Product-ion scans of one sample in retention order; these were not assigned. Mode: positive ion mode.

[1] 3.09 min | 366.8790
very strong: 129.103 110.072 | strong: 284.142 256.148 244.167 159.093 130.066 127.087 125.071 86.097 84.081 70.066 | medium: 355.200 272.177 269.108 181.099 147.114 130.087 120.081 104.054 101.072 84.046

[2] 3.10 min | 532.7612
very strong: 156.078 110.072 | strong: 185.167 86.097 | medium: 455.226 326.184 269.162 227.115 213.163 212.104 184.109 167.083 157.080 129.102 84.082 70.066 | weak: 437.216 270.111 251.155 201.124 186.169 72.083

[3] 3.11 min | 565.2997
very strong: 159.114 | strong: 187.109 129.103 86.097 | medium: 455.222 247.130 244.132 226.123 215.139 201.123 187.145 185.165 171.113 169.095 160.115 141.102 136.076 120.082 110.071 102.057 87.056 72.081

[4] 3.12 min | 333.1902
very strong: 129.103 110.072 | strong: 263.141 176.120 120.082 86.097 84.082 | medium: 264.146 251.153 234.126 226.120 226.085 209.094 198.089 181.063 173.131 166.063 136.077 101.072 84.045 83.061 70.066

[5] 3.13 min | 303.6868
very strong: 129.103 120.082 | strong: 240.136 86.097 84.081 | medium: 286.156 266.151 258.160 241.136 239.151 231.150 222.125 186.129 155.121 143.118 139.087 132.103 130.108 121.086 110.098 84.046 | weak: 103.055

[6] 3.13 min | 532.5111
very strong: 156.078 110.072 86.098 | strong: 185.167 129.103 | medium: 240.138 226.158 216.101 213.162 212.102 203.086 175.092 171.115 167.082 159.091 157.078 136.077 130.053 120.080 104.053 84.081 70.066

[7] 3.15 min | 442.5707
very strong: 217.135 215.141 197.130 130.051 129.103 110.072 84.045 | strong: 354.184 245.131 244.130 235.121 226.121 176.120 147.077 120.081 102.056 101.072 86.097 84.082 70.066 | medium: 353.185 225.124

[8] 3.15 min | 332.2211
very strong: 219.136 173.130 132.103 86.097 | strong: 201.126 | medium: 220.139 183.115 155.119 129.104 125.109 110.072 87.102 84.081 | weak: 176.118 174.133 136.078 133.106 128.109 120.082 110.098 70.066 60.046

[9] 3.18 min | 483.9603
very strong: 129.103 | strong: 240.136 147.077 130.051 86.097 | medium: 440.251 439.750 425.752 384.233 375.721 311.212 260.164 200.139 169.098 141.104 130.106 101.072 84.082 84.046 70.066 | weak: 376.225 361.724

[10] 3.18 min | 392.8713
very strong: 129.103 110.072 | strong: 310.179 226.156 136.077 84.082 | medium: 377.196 341.185 313.189 293.151 274.155 266.163 248.151 240.133 226.132 217.135 184.110 182.112 155.093 153.103 120.082 70.066

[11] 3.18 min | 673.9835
very strong: 215.141 | strong: 560.252 243.136 129.103 | medium: 593.274 560.917 560.584 527.926 347.195 345.144 244.139 225.125 216.145 212.104 201.088 197.130 143.084 86.097 | weak: 593.605 527.596 281.126 110.072

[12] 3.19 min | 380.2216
very strong: 196.099 136.077 | strong: 179.072 137.061 86.098 | medium: 267.136 207.114 197.103 187.146 185.131 157.135 147.046 129.103 | weak: 180.075 138.065 120.082 119.051 84.082 84.044

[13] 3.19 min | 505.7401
very strong: 215.140 129.104 86.097 | strong: 411.228 217.136 212.105 199.181 197.131 147.078 136.077 132.104 130.051 120.082 110.072 101.072 84.046 | medium: 245.131 230.119 226.120 219.137 201.126 84.082

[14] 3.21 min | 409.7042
very strong: 169.135 120.082 | strong: 326.174 197.130 148.061 130.051 | medium: 327.179 249.113 245.132 231.100 227.104 217.135 209.095 198.132 181.097 170.138 170.047 129.103 121.086 102.056 84.045 70.067

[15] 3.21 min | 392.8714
very strong: 129.103 110.072 | strong: 310.180 226.157 136.077 120.082 84.082 | medium: 377.198 341.184 313.190 274.154 266.164 249.137 248.153 240.132 226.130 217.136 184.109 182.113 168.115 155.094 70.066

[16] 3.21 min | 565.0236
very strong: 229.157 215.141 156.078 110.072 | strong: 197.130 185.094 | medium: 479.725 455.229 360.198 263.142 243.136 230.159 216.145 212.105 203.105 175.110 170.119 129.103 104.053 102.056 86.098 70.066

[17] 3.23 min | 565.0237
very strong: 215.141 156.078 110.073 | strong: 243.137 229.157 197.131 129.103 86.098 | medium: 479.472 455.230 326.187 263.142 259.131 216.145 212.107 185.094 167.082 157.082 136.077 129.068 102.056 70.067

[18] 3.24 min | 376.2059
very strong: 129.103 110.072 | strong: 263.141 197.131 136.077 120.081 86.098 84.082 84.046 | medium: 256.166 235.121 226.122 223.158 215.141 198.130 181.063 176.120 166.062 152.111 129.067 102.056 70.067

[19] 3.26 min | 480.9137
very strong: 245.080 217.136 217.084 130.051 110.072 | strong: 245.131 235.121 199.074 181.063 147.078 129.103 120.082 86.098 84.046 | medium: 364.179 244.132 242.153 226.121 157.062 102.056 101.072 70.067

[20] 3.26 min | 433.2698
very strong: 173.130 | strong: 233.153 201.125 86.098 | medium: 415.260 215.141 211.121 197.130 187.146 174.133 136.077 132.104 129.105 | weak: 328.228 302.174 284.164 243.138 228.148 169.136 128.108 120.083 74.062

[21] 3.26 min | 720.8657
very strong: 720.865 462.239 245.079 217.083 | strong: 316.170 245.130 218.116 217.136 147.078 | medium: 647.831 612.312 599.306 598.820 598.316 490.250 463.242 358.165 242.154 235.122 129.104 110.072 86.097

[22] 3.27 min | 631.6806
very strong: 261.126 233.131 136.077 129.104 | strong: 424.191 211.146 183.151 | medium: 623.321 495.228 449.256 448.758 425.193 315.172 262.129 240.137 234.134 200.141 169.134 169.099 147.077 110.073 70.066

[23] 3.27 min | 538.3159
very strong: 147.078 130.051 129.103 | strong: 200.142 136.077 86.098 | medium: 503.799 495.309 439.756 339.206 260.163 259.095 240.137 231.101 207.115 169.099 141.104 130.106 101.072 84.082 84.045 | weak: 504.298

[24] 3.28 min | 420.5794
very strong: 270.195 253.169 110.072 | strong: 412.308 341.270 169.135 | medium: 378.146 369.266 368.280 271.200 267.110 254.171 235.123 227.105 221.106 211.151 199.110 197.131 185.106 132.103 86.098 70.067

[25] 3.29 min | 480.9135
very strong: 217.135 217.084 130.051 129.103 120.081 110.072 | strong: 245.132 245.080 235.121 226.158 199.073 197.130 181.062 147.077 136.078 86.097 84.082 84.045 | medium: 244.131 177.105 101.071 70.067

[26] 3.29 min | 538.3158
very strong: 147.078 129.104 | strong: 259.095 231.100 200.142 136.077 130.051 86.097 | medium: 439.757 279.173 260.163 241.084 240.137 213.089 207.115 171.116 169.097 130.106 102.056 101.071 84.082 84.045

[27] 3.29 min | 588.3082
very strong: 326.174 263.142 197.131 169.135 | strong: 588.308 209.094 166.088 | medium: 392.185 374.176 327.177 298.180 264.144 198.133 181.099 170.138 120.082 70.066 | weak: 229.120 227.104 210.097 199.110 167.091

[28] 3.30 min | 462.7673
very strong: 136.077 129.103 86.097 | strong: 405.254 292.131 183.151 181.137 165.058 159.093 120.082 110.072 84.082 | medium: 387.242 293.115 211.149 201.124 182.082 170.062 169.135 132.085 84.046 70.067

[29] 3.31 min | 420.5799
very strong: 253.168 110.072 | strong: 412.308 270.196 169.135 | medium: 378.145 369.267 368.283 341.269 271.197 267.110 254.171 227.106 221.105 199.110 185.106 136.076 132.103 129.105 120.082 86.097 70.066

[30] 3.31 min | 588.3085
very strong: 326.174 263.142 197.131 169.135 | strong: 166.088 | medium: 588.308 392.184 374.174 327.177 264.144 209.094 198.133 181.099 170.137 129.104 120.081 70.066 | weak: 585.237 422.171 298.179 199.110 173.130

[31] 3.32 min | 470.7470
very strong: 136.077 | strong: 235.146 183.151 | medium: 369.218 351.206 293.116 292.132 268.168 247.111 211.146 182.083 165.056 137.080 | weak: 386.244 263.142 236.150 227.105 199.110 184.153 119.050 84.045 70.066

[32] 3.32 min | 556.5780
very strong: 173.130 129.104 | strong: 400.237 227.178 226.121 201.124 199.182 136.076 120.082 86.097 | medium: 425.253 383.207 326.248 233.129 216.136 216.101 198.127 197.130 185.166 169.137 110.072 84.082

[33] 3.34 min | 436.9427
very strong: 136.077 | strong: 181.099 | medium: 383.245 369.247 333.710 321.221 320.719 319.713 271.186 257.153 256.168 202.089 197.131 183.151 171.115 147.046 146.119 137.081 86.098 70.066 | weak: 292.131 129.103

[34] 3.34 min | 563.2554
very strong: 207.115 136.077 120.082 | strong: 329.153 235.110 | medium: 330.156 283.147 208.118 182.083 137.080 121.085 | weak: 382.180 311.143 284.152 236.113 183.087 165.056

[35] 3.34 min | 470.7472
very strong: 136.077 | strong: 235.147 183.151 | medium: 351.207 293.116 268.169 247.111 211.146 182.084 165.056 137.080 | weak: 386.244 369.217 292.133 263.141 236.148 184.154 141.067 129.104 119.050 84.046 70.066

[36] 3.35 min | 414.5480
very strong: 263.142 129.103 110.072 86.098 | strong: 226.119 217.085 181.063 176.119 139.052 136.040 120.082 84.046 | medium: 244.131 235.119 225.127 199.074 197.131 166.064 157.063 131.118 102.056 84.082

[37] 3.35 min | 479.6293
very strong: 376.239 183.152 136.076 132.103 129.103 86.098 | strong: 433.277 424.764 389.741 383.743 376.740 375.742 375.232 326.704 326.212 200.142 199.110 183.116 171.114 120.082 84.081 70.067

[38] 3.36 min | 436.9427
very strong: 183.151 136.077 | strong: 369.247 320.720 319.712 211.146 181.099 86.098 70.067 | medium: 383.245 369.748 333.711 321.222 312.197 271.185 256.169 197.131 171.114 146.119 137.081 132.103 129.104

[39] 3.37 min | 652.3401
very strong: 279.137 | strong: 652.339 211.146 183.151 | medium: 539.254 442.202 374.211 280.140 261.126 233.131 136.077 | weak: 471.264 443.206 375.214 356.200 212.149 184.154 70.066

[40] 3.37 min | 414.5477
very strong: 129.103 120.082 110.071 | strong: 263.142 181.062 136.077 86.097 84.082 | medium: 253.170 251.157 229.158 217.080 209.098 185.133 166.061 157.135 143.119 136.040 112.086 102.055 84.047 70.066

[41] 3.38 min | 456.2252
very strong: 226.157 185.094 167.083 129.103 | strong: 407.233 310.179 233.097 217.136 | medium: 408.237 311.183 293.152 245.131 244.168 227.160 168.085 140.072 136.077 120.082 104.054 102.056 84.082 70.067

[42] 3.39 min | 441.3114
very strong: 183.151 | strong: 211.146 | medium: 231.172 199.182 184.154 86.098 70.066 | weak: 441.311 324.232 227.178 212.149 129.104

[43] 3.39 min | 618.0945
very strong: 173.130 | strong: 540.011 425.255 354.217 226.121 201.125 198.125 129.103 | medium: 549.250 530.298 524.323 477.994 356.197 323.655 239.152 233.130 216.136 216.100 197.131 169.135 115.088 86.098

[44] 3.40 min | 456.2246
very strong: 226.157 185.094 167.083 129.103 | strong: 407.233 310.179 233.098 217.136 136.076 120.082 | medium: 408.240 293.150 245.129 227.159 200.141 140.074 130.106 110.072 104.053 86.098 84.082 70.066

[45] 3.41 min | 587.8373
very strong: 186.089 158.094 | strong: 348.207 313.152 285.158 212.105 141.067 136.076 129.103 110.072 | medium: 543.316 349.208 295.142 279.147 235.122 226.122 219.136 215.140 181.101 173.130 132.102 86.097

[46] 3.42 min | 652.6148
very strong: 147.077 130.051 129.103 | strong: 643.381 530.297 425.256 354.217 226.121 216.137 216.101 198.126 183.151 70.066 | medium: 632.881 632.379 627.352 524.322 497.252 431.230 370.722 303.133 233.130

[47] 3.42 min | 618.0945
very strong: 540.011 226.121 173.130 | strong: 558.022 477.992 425.256 354.217 216.100 201.125 198.126 169.135 129.104 86.098 | medium: 549.252 524.324 475.998 393.973 356.195 233.131 216.136 174.133 115.087

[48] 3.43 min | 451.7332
very strong: 226.158 129.103 110.072 | strong: 407.233 310.180 231.127 175.092 155.086 136.076 127.088 120.081 104.054 84.083 | medium: 352.204 314.119 266.164 217.134 173.094 130.106 102.055 86.096 70.066

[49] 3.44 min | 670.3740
very strong: 643.382 530.298 354.218 226.121 216.136 216.100 201.089 200.105 129.103 | strong: 644.386 632.881 632.381 524.324 425.256 370.723 218.116 198.126 183.151 105.066 101.072 84.046 70.066

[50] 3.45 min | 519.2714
very strong: 217.084 189.089 110.072 | strong: 494.241 365.196 343.165 251.153 244.096 223.157 187.109 171.078 129.068 | medium: 466.246 316.156 229.120 218.086 215.105 201.125 145.098 129.105 116.072 86.097

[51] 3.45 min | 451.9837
very strong: 226.157 129.103 | strong: 407.233 310.179 266.165 231.126 175.091 155.083 136.076 127.087 120.082 110.072 104.054 84.082 | medium: 338.204 314.120 217.137 173.094 130.070 102.056 84.045 70.066

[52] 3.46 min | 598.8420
very strong: 147.077 130.051 129.103 | strong: 315.205 297.195 226.121 216.137 | medium: 524.326 497.250 428.291 425.258 369.253 354.217 258.162 226.156 198.128 183.151 169.135 159.093 136.077 84.046 70.066

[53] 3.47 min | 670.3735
very strong: 643.383 530.297 354.217 226.121 216.136 216.099 201.089 200.105 129.103 | strong: 632.882 632.380 627.351 524.323 425.255 370.723 303.133 218.115 198.125 183.150 105.067 84.045 70.066

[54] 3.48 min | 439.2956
very strong: 211.145 183.151 | medium: 326.211 324.231 229.156 212.148 184.155 136.076 129.103 120.082 116.072 86.097 70.067 | weak: 439.296 325.234 230.155 197.130 169.137 126.055 110.072 98.062 84.083

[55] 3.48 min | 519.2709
very strong: 217.084 189.089 171.079 129.103 120.083 110.072 86.097 | strong: 494.247 466.249 365.197 251.153 244.092 229.122 223.157 187.110 143.118 136.077 129.068 116.072 84.082 | medium: 343.166 201.124

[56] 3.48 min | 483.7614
very strong: 120.082 | strong: 166.087 129.103 | medium: 342.228 284.126 253.122 228.135 226.120 217.137 186.128 185.132 183.115 173.130 155.083 140.109 136.077 128.108 121.084 103.056 86.097 84.082 72.083

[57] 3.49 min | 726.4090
very strong: 524.323 425.254 354.216 226.120 197.131 185.167 169.135 147.077 | strong: 720.445 621.377 357.215 213.162 130.050 | medium: 525.325 407.244 356.196 310.214 233.131 211.147 198.128 129.104 86.098

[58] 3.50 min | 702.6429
very strong: 173.130 147.078 130.051 | strong: 524.322 425.254 354.217 226.120 201.125 129.103 | medium: 470.780 357.214 356.196 233.130 216.137 216.100 198.126 197.130 183.151 169.135 86.097 84.045 70.066

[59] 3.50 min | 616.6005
very strong: 216.137 129.103 | strong: 540.008 497.252 428.289 371.194 369.253 354.216 315.205 297.194 227.141 226.120 201.088 200.104 198.126 197.130 183.151 169.135 101.071 86.098 | medium: 524.323 425.257

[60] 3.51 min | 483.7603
very strong: 129.103 120.082 | strong: 166.087 84.082 | medium: 245.132 239.152 217.135 197.107 186.126 185.132 173.129 171.076 167.089 159.090 153.105 141.104 136.077 128.106 121.084 110.072 86.097 72.082

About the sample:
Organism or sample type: Mus musculus
Mass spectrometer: impact
Run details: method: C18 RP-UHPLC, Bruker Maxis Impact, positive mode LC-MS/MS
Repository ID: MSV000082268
